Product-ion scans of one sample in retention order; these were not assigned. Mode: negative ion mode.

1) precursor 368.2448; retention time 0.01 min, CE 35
mz, INTENSITY %
324.0915, 100
224.0759, 45
296.0966, 42
199.0445, 23
183.0498, 17
181.0347, 15
269.8062, 15
214.9444, 14
122.0580, 13
112.1494, 13

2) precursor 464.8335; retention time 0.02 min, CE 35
mz, INTENSITY %
260.8719, 100
328.8590, 30
396.8466, 16
316.6628, 11
425.0342, 11
323.3186, 10
189.1089, 10
346.1959, 10
195.1503, 8

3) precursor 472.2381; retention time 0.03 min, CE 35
mz, INTENSITY %
325.1325, 100
122.1146, 96
247.2633, 95
122.1092, 88
147.1565, 86
243.2313, 84

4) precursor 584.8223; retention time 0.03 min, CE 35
mz, INTENSITY %
244.8869, 100
380.8614, 79
421.0016, 56
312.8733, 53
381.3767, 50
546.3237, 49
282.8725, 49
95.0675, 46
127.0428, 45
161.0102, 42

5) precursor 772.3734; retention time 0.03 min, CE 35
mz, INTENSITY %
158.9745, 100
100.9330, 97
614.1375, 55
302.0091, 46
155.0215, 44
129.0605, 40
134.1545, 36
109.1399, 33
107.9627, 29
89.8610, 23

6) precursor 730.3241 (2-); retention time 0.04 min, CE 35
mz, INTENSITY %
173.4072, 100
684.4257, 16
594.3837, 16
1113.8613, 10
1022.5527, 10
1007.8588, 10
1434.9662, 10
158.9744, 9
253.5348, 9
362.2709, 9

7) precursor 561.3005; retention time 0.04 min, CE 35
mz, INTENSITY %
112.9850, 100
204.1342, 58
450.0294, 58
79.0856, 56
97.1203, 51
84.0703, 51
159.2028, 48

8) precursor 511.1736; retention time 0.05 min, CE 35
mz, INTENSITY %
333.0720, 100
102.9561, 95
465.1685, 68
238.9304, 63
315.0624, 35
112.9851, 35
238.8702, 32
306.9186, 28
332.8288, 25
106.1247, 25

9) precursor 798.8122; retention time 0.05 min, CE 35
mz, INTENSITY %
112.9849, 100
307.8059, 89
254.9154, 84
317.7635, 84
493.6043, 80
454.8234, 80
322.9022, 80
501.1029, 80
240.9440, 77
427.3018, 76

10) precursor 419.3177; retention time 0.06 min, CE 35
mz, INTENSITY %
89.0238, 100
357.2819, 22
261.8384, 15
369.0881, 15

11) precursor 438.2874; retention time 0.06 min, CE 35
mz, INTENSITY %
114.0472, 100
135.8509, 98
225.9290, 96
80.0839, 96

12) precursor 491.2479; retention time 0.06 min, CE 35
mz, INTENSITY %
158.9746, 100
100.9330, 91
115.9200, 48
178.9314, 11
234.2139, 10
407.9441, 10
309.0363, 10

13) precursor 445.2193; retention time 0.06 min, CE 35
mz, INTENSITY %
112.9849, 100
68.9952, 33
367.3628, 4
401.4914, 4
164.8607, 4
198.0381, 4
162.0365, 4
89.0176, 4

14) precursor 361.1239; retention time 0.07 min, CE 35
mz, INTENSITY %
61.9878, 100
173.4107, 25
173.4010, 24
118.4992, 6
62.7782, 5
84.5659, 5
66.2207, 5
71.4119, 4
88.5649, 4
99.6408, 4

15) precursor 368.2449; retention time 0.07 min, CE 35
mz, INTENSITY %
324.0918, 100
224.0760, 79
296.0972, 37
199.0447, 24
235.9765, 18
78.9666, 17

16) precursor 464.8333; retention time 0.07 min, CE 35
mz, INTENSITY %
260.8719, 100
328.8589, 42
396.8463, 29
445.7570, 13
122.1410, 10
262.1021, 10
368.8892, 10
152.0136, 10
102.1118, 9
294.0785, 9

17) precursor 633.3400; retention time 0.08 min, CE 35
mz, INTENSITY %
147.3114, 100
173.4018, 87
173.4112, 75
147.3211, 43
147.3020, 35
147.3390, 32
147.3304, 30
614.2744, 25
420.6378, 22
147.2840, 22

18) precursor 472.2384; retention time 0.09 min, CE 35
mz, INTENSITY %
173.4036, 100
366.5384, 12
69.1846, 12
125.6066, 12
151.6436, 11
265.5820, 11
237.0240, 11
81.7195, 11
371.1063, 11
162.7263, 11

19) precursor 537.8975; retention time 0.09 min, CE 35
mz, INTENSITY %
129.9752, 100
202.8790, 48
496.0563, 45
155.1180, 42
373.9955, 42
132.1727, 41
71.9754, 41
347.8022, 40
122.1166, 40
73.9986, 35

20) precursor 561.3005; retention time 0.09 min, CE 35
mz, INTENSITY %
112.9852, 100
96.0046, 94
253.8409, 93
122.1323, 91
128.1715, 80
190.9197, 78
79.0036, 73

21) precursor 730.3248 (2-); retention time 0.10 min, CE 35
mz, INTENSITY %
173.4078, 100
147.3156, 58
147.3060, 38
147.2969, 26
684.4323, 23
147.3250, 22
552.3342, 22
158.9744, 19
1063.5756, 19
1178.7281, 19

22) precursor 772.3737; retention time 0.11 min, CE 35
mz, INTENSITY %
158.9745, 100
100.9329, 51
707.6629, 47
594.3837, 45
731.4554, 41
178.8483, 41
484.5438, 41
337.1490, 40
235.9372, 40
122.0877, 40

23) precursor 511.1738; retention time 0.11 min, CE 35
mz, INTENSITY %
333.0717, 100
102.9561, 100
465.1679, 59
238.9303, 44
122.0438, 43
112.9849, 39
306.9170, 28
477.5307, 27
235.8089, 26
80.0908, 24

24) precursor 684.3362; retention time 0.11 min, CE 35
mz, INTENSITY %
112.9849, 100
469.6787, 40
238.2472, 38
84.8784, 37
250.7342, 34

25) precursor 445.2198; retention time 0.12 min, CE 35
mz, INTENSITY %
112.9849, 100
68.9952, 45
167.0665, 5
406.8565, 5
284.3318, 4
75.0975, 4
114.9085, 4

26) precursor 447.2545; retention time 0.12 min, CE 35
mz, INTENSITY %
174.9552, 100
112.9849, 56
242.9420, 56
146.9603, 30
68.9953, 26
397.0447, 15
334.9894, 14
251.1229, 12

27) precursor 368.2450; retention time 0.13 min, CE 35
mz, INTENSITY %
324.0913, 100
224.0756, 48
296.0969, 45
268.0657, 33
134.1342, 21
173.0939, 20
266.0150, 19
264.9897, 17
234.9610, 17
338.1190, 16

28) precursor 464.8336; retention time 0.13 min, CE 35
mz, INTENSITY %
260.8719, 100
328.8601, 41
396.8476, 14
323.3519, 11
322.1575, 11
341.1846, 11
239.0080, 10

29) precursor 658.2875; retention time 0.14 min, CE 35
mz, INTENSITY %
480.2954, 100
612.3916, 57
100.9332, 15
375.2384, 10
462.2859, 9
85.0714, 8
147.9600, 8
533.6012, 8
652.2172, 8
302.2349, 8

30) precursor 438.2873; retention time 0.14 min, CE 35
mz, INTENSITY %
173.4076, 100
150.4805, 15
75.7710, 14
187.0182, 14
118.4990, 13
72.3824, 13
95.8836, 13
119.2535, 13
105.6102, 12

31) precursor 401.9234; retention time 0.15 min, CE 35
mz, INTENSITY %
129.9752, 100
86.1035, 53
89.1058, 53
342.3383, 51
349.2079, 50
300.9666, 48
82.0742, 47
107.0442, 45

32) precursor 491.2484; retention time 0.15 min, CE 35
mz, INTENSITY %
100.9330, 100
158.9746, 91
115.9200, 51
331.2647, 11
300.8405, 9
484.1946, 9
114.0123, 9
320.0325, 9
161.0126, 9
308.6721, 9

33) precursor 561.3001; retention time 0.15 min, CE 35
mz, INTENSITY %
112.9851, 100
358.6859, 59
224.1501, 54
107.1183, 53
174.9452, 52
421.9290, 48
278.7537, 47
283.7500, 46
78.9949, 43

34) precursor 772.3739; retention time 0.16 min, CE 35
mz, INTENSITY %
158.9747, 100
354.1019, 72
390.8418, 70
494.3843, 68
100.9329, 65
439.4879, 65
451.0392, 64
209.9441, 61
642.8649, 61
325.8075, 59

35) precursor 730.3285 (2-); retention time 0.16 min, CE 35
mz, INTENSITY %
173.4023, 100
684.4296, 33
173.4116, 29
552.3328, 27
594.3821, 20
158.9746, 19
622.8461, 15
462.2852, 12
154.2806, 12
351.4159, 12

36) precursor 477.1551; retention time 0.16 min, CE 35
mz, INTENSITY %
477.1560, 100
223.8668, 33
122.1019, 23
196.8442, 19
211.8160, 17
97.9510, 17
120.9708, 17

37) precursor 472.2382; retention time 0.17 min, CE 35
mz, INTENSITY %
154.1488, 100
431.5031, 93
211.1014, 91
465.3189, 91
396.1076, 82
367.8877, 81

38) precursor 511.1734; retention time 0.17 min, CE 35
mz, INTENSITY %
333.0718, 100
102.9562, 99
112.9850, 63
465.1689, 60
238.9304, 56
259.7197, 30

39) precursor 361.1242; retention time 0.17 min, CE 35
mz, INTENSITY %
61.9879, 100
171.0678, 6
257.1428, 6
89.9064, 5
234.0634, 5
160.8638, 5
305.7284, 5
332.1057, 5
263.0091, 5
96.0208, 4

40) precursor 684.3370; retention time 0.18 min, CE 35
mz, INTENSITY %
112.9847, 100
190.7827, 42
506.3214, 42
470.2400, 40
516.5406, 39
370.7422, 39
585.4607, 37
100.9330, 36
122.1346, 35
84.0396, 35

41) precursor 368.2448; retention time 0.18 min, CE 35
mz, INTENSITY %
324.0921, 100
296.0965, 66
224.0761, 60
199.0442, 26
129.0824, 19
136.9933, 18
197.7805, 18
77.9964, 18

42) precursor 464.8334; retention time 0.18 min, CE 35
mz, INTENSITY %
260.8720, 100
328.8590, 77
396.8468, 25
244.3007, 18
174.9054, 17
438.4807, 16
88.0841, 15
424.9409, 15
69.9617, 13

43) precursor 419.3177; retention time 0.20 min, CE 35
mz, INTENSITY %
89.0238, 100
357.2809, 24
217.1152, 15
191.8026, 15
356.2452, 14
387.0031, 14
152.8873, 14
138.9975, 14

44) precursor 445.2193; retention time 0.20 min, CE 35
mz, INTENSITY %
112.9849, 100
68.9952, 39
104.9530, 5
196.8272, 4
179.9483, 4
254.2477, 4
79.9451, 3

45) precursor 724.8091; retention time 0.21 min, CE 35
mz, INTENSITY %
112.9858, 100
248.8996, 83
316.8871, 74
122.0994, 72
452.8636, 65
603.1989, 63
284.0933, 58
339.1564, 54
266.0049, 54
115.1251, 53

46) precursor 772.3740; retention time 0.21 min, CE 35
mz, INTENSITY %
594.3805, 100
250.3016, 72
575.1559, 72
439.3350, 69
620.5538, 67
205.0041, 66
100.9329, 66
300.3287, 66
252.9939, 65
218.2710, 62

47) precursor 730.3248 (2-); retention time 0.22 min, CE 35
mz, INTENSITY %
173.4024, 100
158.9745, 36
173.4120, 33
594.3828, 32
684.4321, 28
552.3345, 18
462.2852, 14
1455.0562, 11
533.7303, 11
425.0866, 11

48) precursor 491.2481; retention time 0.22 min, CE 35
mz, INTENSITY %
100.9330, 100
158.9747, 91
115.9200, 48
254.0617, 10
331.2650, 10
439.8283, 9
398.9797, 9
351.2301, 9
445.3539, 8
255.8091, 8

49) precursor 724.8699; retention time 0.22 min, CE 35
mz, INTENSITY %
248.8998, 100
112.9857, 86
122.0527, 71
520.8524, 59
316.8871, 59
688.7303, 51
702.2215, 50
101.0353, 46
403.1075, 44
568.9131, 41

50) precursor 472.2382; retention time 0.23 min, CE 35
mz, INTENSITY %
70.0682, 100
319.0321, 95
86.0079, 87

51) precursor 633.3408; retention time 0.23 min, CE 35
mz, INTENSITY %
314.2935, 100
155.8949, 89
413.9503, 83
163.0601, 78

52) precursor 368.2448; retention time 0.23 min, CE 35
mz, INTENSITY %
324.0915, 100
224.0758, 73
296.0970, 72
268.0661, 26
268.7819, 20
137.9875, 19
310.3561, 19
363.1536, 18
208.0248, 18
216.8656, 16

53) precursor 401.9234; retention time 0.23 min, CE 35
mz, INTENSITY %
129.9751, 100
263.0719, 34
92.8858, 33
380.4491, 31
265.2886, 31
332.1282, 28

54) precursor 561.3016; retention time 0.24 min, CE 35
mz, INTENSITY %
112.9849, 100
306.7438, 60
372.9987, 50
83.9924, 48
119.1535, 46
122.1166, 46
94.9721, 44

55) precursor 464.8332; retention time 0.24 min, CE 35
mz, INTENSITY %
260.8722, 100
328.8589, 45
325.7805, 14
388.7779, 14
396.8468, 13
85.0270, 13
248.8464, 12

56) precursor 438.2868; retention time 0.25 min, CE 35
mz, INTENSITY %
415.4987, 100
129.0858, 94
120.8338, 94
320.2006, 86
89.8917, 85
203.2355, 83
407.4669, 82
254.1069, 81

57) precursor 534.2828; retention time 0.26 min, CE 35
mz, INTENSITY %
470.2127, 100
204.1283, 92
276.9249, 88
172.0687, 88
287.7722, 88
416.4990, 87
98.0202, 87

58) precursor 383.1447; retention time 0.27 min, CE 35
mz, INTENSITY %
84.0086, 100
178.8957, 69
246.8827, 67
198.0765, 55
209.9575, 54
326.7702, 53

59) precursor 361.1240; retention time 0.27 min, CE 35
mz, INTENSITY %
61.9878, 100
122.0801, 7
315.8258, 6
154.1051, 6
109.1107, 5

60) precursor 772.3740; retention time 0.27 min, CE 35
mz, INTENSITY %
100.9330, 100
406.8278, 89
644.5167, 74
229.9058, 71
302.9431, 67
222.0226, 67
115.9201, 66
334.9998, 65
516.5547, 65
610.5643, 64

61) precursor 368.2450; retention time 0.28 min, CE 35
mz, INTENSITY %
324.0915, 100
296.0968, 60
224.0759, 52
199.0443, 26
266.0138, 18
263.0935, 14
202.8501, 14
366.1925, 13
285.0214, 12
172.9984, 11

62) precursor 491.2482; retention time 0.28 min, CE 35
mz, INTENSITY %
100.9330, 100
158.9746, 72
115.9200, 62
179.9896, 9
486.0588, 9
125.9531, 8
112.9850, 8
436.4465, 8
72.0744, 8
116.9280, 8

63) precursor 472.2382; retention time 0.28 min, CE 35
mz, INTENSITY %
173.4092, 100
173.3998, 26
122.0696, 20
276.2949, 19
258.9289, 18
109.7459, 17
174.6024, 17
125.7013, 17
106.8164, 16
144.6842, 15

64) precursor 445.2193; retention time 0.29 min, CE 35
mz, INTENSITY %
112.9849, 100
68.9952, 40
240.9279, 7
344.7953, 5
335.3689, 5
232.9382, 5
267.2411, 5
198.7670, 5
104.9530, 4

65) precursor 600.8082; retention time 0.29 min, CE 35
mz, INTENSITY %
260.8719, 100
328.8593, 68
396.8468, 55
464.8334, 44
210.1032, 30
516.1451, 29
465.2160, 29
172.0419, 28
402.2270, 27
242.8855, 26

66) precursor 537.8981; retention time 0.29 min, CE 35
mz, INTENSITY %
129.9752, 100
510.5303, 76
372.2518, 61
137.1085, 60

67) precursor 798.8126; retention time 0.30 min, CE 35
mz, INTENSITY %
420.0461, 100
552.0197, 93
642.1436, 88
375.3717, 82
140.9524, 71
147.9241, 70
117.1430, 58
88.9500, 56
86.0995, 42
98.9526, 41

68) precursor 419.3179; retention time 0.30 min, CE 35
mz, INTENSITY %
89.0238, 100
148.9561, 23
357.2830, 22
222.1498, 18
244.7461, 18
354.9781, 15

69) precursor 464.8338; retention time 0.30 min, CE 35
mz, INTENSITY %
260.8721, 100
328.8592, 45
95.1157, 13
396.8440, 13
240.7576, 13
162.1338, 11
88.0127, 10
260.9673, 10

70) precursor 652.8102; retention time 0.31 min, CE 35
mz, INTENSITY %
244.8869, 100
312.8739, 88
509.3093, 49
380.8589, 48
111.0928, 46
570.2586, 45
209.1874, 42
88.9493, 41
114.9128, 35

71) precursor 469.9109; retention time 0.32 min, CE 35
mz, INTENSITY %
173.4086, 100
147.3122, 77
129.9749, 48
147.3026, 31
173.3996, 28
147.3215, 27
147.3308, 23
159.5129, 22
147.2934, 20
234.5367, 17

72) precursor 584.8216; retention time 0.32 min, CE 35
mz, INTENSITY %
244.8864, 100
176.8997, 61
360.7648, 53
361.9939, 50
205.9036, 45
532.1802, 43
557.4691, 42
163.1407, 40

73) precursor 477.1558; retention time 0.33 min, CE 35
mz, INTENSITY %
477.1561, 100
223.8671, 12
390.3556, 12
154.8953, 11
75.0926, 10
105.9292, 10
109.0337, 10
154.9032, 9
176.0197, 9

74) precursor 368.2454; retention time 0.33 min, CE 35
mz, INTENSITY %
324.0920, 100
224.0759, 80
296.0975, 68
199.0441, 29
231.8538, 20
68.9013, 18
103.0809, 18

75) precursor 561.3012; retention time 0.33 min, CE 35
mz, INTENSITY %
112.9849, 100
140.1716, 74
196.1388, 73
374.9829, 69
106.1107, 64

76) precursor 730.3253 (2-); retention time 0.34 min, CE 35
mz, INTENSITY %
173.4064, 100
147.3121, 52
594.3829, 29
147.3022, 26
552.3312, 22
462.2852, 20
158.9746, 20
147.3209, 19
147.2933, 18
1206.0873, 17

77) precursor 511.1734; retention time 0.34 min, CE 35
mz, INTENSITY %
333.0722, 100
102.9562, 87
465.1686, 65
306.9178, 56
238.9306, 51
112.9851, 49
138.9509, 35
84.9115, 26
369.3167, 25
122.0453, 24

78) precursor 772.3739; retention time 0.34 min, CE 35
mz, INTENSITY %
158.9745, 100
100.9329, 90
375.1125, 59
478.9260, 58
745.0687, 57
470.4624, 54
607.2991, 51
613.0916, 49
498.0680, 48
330.8091, 45

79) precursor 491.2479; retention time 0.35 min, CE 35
mz, INTENSITY %
100.9330, 100
158.9746, 78
115.9200, 60
331.2663, 11
178.1397, 9
68.9375, 8
234.7719, 8

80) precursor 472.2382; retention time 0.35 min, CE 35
mz, INTENSITY %
164.0858, 100
102.9224, 82
266.2200, 79

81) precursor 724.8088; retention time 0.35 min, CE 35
mz, INTENSITY %
316.8864, 100
248.8999, 90
112.9857, 56
614.9765, 55
697.9681, 53
288.8864, 51
462.1650, 50
503.1304, 48
100.1159, 48
149.0021, 47

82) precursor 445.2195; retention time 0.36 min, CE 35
mz, INTENSITY %
112.9849, 100
68.9952, 33
325.3690, 5
225.8585, 4
104.9530, 4
260.9920, 4
93.1246, 4
288.2107, 4
288.0062, 4

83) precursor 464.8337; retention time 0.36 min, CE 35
mz, INTENSITY %
260.8721, 100
328.8594, 31
396.8459, 14
251.8625, 11

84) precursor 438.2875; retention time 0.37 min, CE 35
mz, INTENSITY %
406.8499, 100
305.2115, 89
173.2178, 85
419.0618, 84
147.0413, 80
78.9991, 76

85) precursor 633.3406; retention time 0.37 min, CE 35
mz, INTENSITY %
583.6779, 100
578.2114, 99
595.6358, 97
117.9241, 97
453.8855, 96
519.2838, 94
156.1976, 89
453.8363, 89
355.9644, 87
106.1082, 85

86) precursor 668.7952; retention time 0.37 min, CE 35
mz, INTENSITY %
260.8724, 100
328.8592, 71
396.8469, 63
224.9959, 58
504.3453, 57
442.1862, 56
214.8167, 54
120.8589, 52
143.0434, 52
464.8333, 49

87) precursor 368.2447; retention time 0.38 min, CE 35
mz, INTENSITY %
324.0915, 100
296.0967, 77
224.0761, 61
183.0493, 29
264.0344, 25
268.0669, 24
328.7508, 23
122.0823, 23
324.3579, 21
199.0443, 21

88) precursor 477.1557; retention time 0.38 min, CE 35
mz, INTENSITY %
477.1565, 100
223.8672, 18
106.0100, 16
84.8767, 15
456.7990, 15
94.0955, 14
323.8862, 14
236.0989, 13
220.8716, 13

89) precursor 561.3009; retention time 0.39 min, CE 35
mz, INTENSITY %
112.9848, 100
112.9630, 81
495.7185, 80
216.9819, 79
100.0568, 76
290.1408, 76
122.0873, 74
139.9721, 72

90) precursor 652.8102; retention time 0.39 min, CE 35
mz, INTENSITY %
244.8866, 100
454.7904, 65
486.0433, 64
197.1880, 64
391.1941, 63
352.2331, 58

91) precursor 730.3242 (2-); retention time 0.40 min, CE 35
mz, INTENSITY %
173.4096, 100
147.3066, 77
147.3172, 69
462.2841, 51
552.3342, 50
173.4007, 49
684.4326, 49
158.9746, 48
147.2978, 42
147.2887, 36

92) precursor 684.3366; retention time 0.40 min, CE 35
mz, INTENSITY %
112.9847, 100
590.4708, 49
680.9108, 48
593.3611, 43
356.0256, 39
600.9117, 37
653.4360, 37
155.1557, 37
111.1264, 37
315.0187, 36

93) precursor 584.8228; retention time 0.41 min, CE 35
mz, INTENSITY %
244.8865, 100
322.9024, 54
245.2469, 39
201.2329, 35

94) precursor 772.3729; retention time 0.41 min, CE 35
mz, INTENSITY %
158.9744, 100
100.9329, 91
594.3817, 83
708.0526, 60
332.9492, 55
439.3104, 53
554.6720, 53
314.0785, 53
294.7619, 51
555.8265, 50

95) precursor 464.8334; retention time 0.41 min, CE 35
mz, INTENSITY %
260.8720, 100
328.8595, 55
396.8460, 22
217.2681, 16
440.2509, 15
357.8501, 15
108.1309, 14
100.9730, 14
89.9925, 13
75.9002, 13

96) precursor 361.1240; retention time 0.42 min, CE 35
mz, INTENSITY %
61.9879, 100
167.8482, 6
329.8423, 5
96.0750, 4

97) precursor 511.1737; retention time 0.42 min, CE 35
mz, INTENSITY %
333.0717, 100
102.9561, 72
465.1684, 71
238.9309, 45
112.9849, 35
306.9175, 26
343.1217, 25
241.1232, 24
187.0897, 23
154.9781, 22

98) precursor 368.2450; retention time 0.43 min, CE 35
mz, INTENSITY %
324.0920, 100
296.0971, 71
224.0759, 62
199.0441, 45
264.0341, 26
183.0498, 24
262.8257, 22
184.9563, 22
333.6843, 20
359.8431, 20

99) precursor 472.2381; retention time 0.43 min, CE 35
mz, INTENSITY %
418.2840, 100
404.9218, 93
302.3288, 89
194.8904, 84
247.2414, 77
191.9456, 72

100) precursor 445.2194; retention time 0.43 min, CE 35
mz, INTENSITY %
112.9848, 100
68.9951, 31
349.0288, 4
263.7547, 4
392.4316, 4
240.9261, 4
222.2370, 4
346.8994, 4

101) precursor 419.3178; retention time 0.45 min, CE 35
mz, INTENSITY %
89.0239, 100
148.9558, 39
357.2821, 32
373.6965, 20
178.8376, 20
243.8677, 18

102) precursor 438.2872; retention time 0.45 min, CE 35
mz, INTENSITY %
122.0827, 100
365.1350, 97
303.7295, 94
389.3299, 86
310.3503, 81

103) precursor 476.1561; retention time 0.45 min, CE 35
mz, INTENSITY %
223.8668, 100
133.8601, 80
232.8236, 74
77.0567, 70
71.8761, 68
81.0729, 68

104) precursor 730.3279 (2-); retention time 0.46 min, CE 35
mz, INTENSITY %
173.4085, 100
684.4326, 35
552.3340, 27
158.9745, 22
173.3994, 18
876.2932, 13
909.6093, 12
308.5763, 12
196.2823, 12
422.4618, 11

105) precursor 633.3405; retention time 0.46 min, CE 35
mz, INTENSITY %
121.9462, 100
430.8490, 83
252.3145, 81
426.4416, 80
491.4037, 79
219.2039, 76
335.1544, 76
529.9614, 76

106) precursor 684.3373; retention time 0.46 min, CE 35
mz, INTENSITY %
112.9848, 100
151.1123, 54
335.1038, 50
100.8812, 49
479.7591, 44
123.0295, 44
275.7122, 44
98.8776, 42

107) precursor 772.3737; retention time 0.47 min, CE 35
mz, INTENSITY %
100.9330, 100
158.9745, 86
726.4783, 79
115.9200, 75
462.2863, 62
750.5238, 58
263.8268, 55
625.6205, 54
563.8318, 53
289.1372, 51

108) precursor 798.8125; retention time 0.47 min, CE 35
mz, INTENSITY %
322.9020, 100
511.5777, 82
538.4797, 81
304.0426, 77
157.7997, 70
161.9335, 65
123.9309, 64

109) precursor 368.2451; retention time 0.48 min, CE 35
mz, INTENSITY %
324.0919, 100
224.0759, 69
296.0965, 62
199.0446, 47
268.0654, 24
322.1315, 16
183.9298, 16

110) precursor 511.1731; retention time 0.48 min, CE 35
mz, INTENSITY %
333.0718, 100
315.0601, 53
102.9563, 52
465.1687, 43
238.9314, 28
252.1430, 23
232.7971, 21
270.7298, 21

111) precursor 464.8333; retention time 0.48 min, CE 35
mz, INTENSITY %
260.8720, 100
328.8597, 36
396.8474, 35
270.9436, 14
304.7328, 14
99.9631, 13
175.1014, 13

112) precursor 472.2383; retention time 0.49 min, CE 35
mz, INTENSITY %
305.1862, 100
90.0329, 89
259.2746, 86
448.3863, 82
70.9633, 79
214.0380, 76
74.0481, 74

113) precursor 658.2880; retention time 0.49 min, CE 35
mz, INTENSITY %
480.2952, 100
612.3916, 73
100.9329, 13
375.2373, 13
462.2863, 11
158.9747, 10
516.6839, 10
416.0083, 9
125.8276, 8
122.0697, 8

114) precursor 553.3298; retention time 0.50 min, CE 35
mz, INTENSITY %
100.9331, 100
158.9745, 99
340.6926, 82
346.2752, 63
269.3062, 59

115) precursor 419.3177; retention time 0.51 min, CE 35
mz, INTENSITY %
89.0238, 100
357.2817, 44
148.9559, 34
126.9122, 23
122.0760, 23
316.2112, 22
248.2930, 20
82.0612, 19

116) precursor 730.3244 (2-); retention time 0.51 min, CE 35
mz, INTENSITY %
173.4087, 100
684.4308, 32
173.3992, 29
552.3348, 18
158.9747, 13
568.2925, 13
477.8813, 11
941.5485, 11
550.1013, 10
177.6440, 10

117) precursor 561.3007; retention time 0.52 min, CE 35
mz, INTENSITY %
553.6318, 100
364.8339, 97
112.9847, 96
259.9956, 93
123.9713, 83
239.2703, 79

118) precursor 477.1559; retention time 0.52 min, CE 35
mz, INTENSITY %
477.1556, 100
455.0109, 15
328.3467, 14
78.9230, 13
176.1894, 12
129.0188, 11
313.6936, 11
299.2272, 11

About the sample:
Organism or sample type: Homo sapiens
Instrument: Obitrap ID-X Tribrid
Clinical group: deceased body donor
Time: 219 days post-mortem
Decomposition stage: Skeletonised
Material: tibial bone
Method: HILIC, negative ESI, metabolomics
Dataset: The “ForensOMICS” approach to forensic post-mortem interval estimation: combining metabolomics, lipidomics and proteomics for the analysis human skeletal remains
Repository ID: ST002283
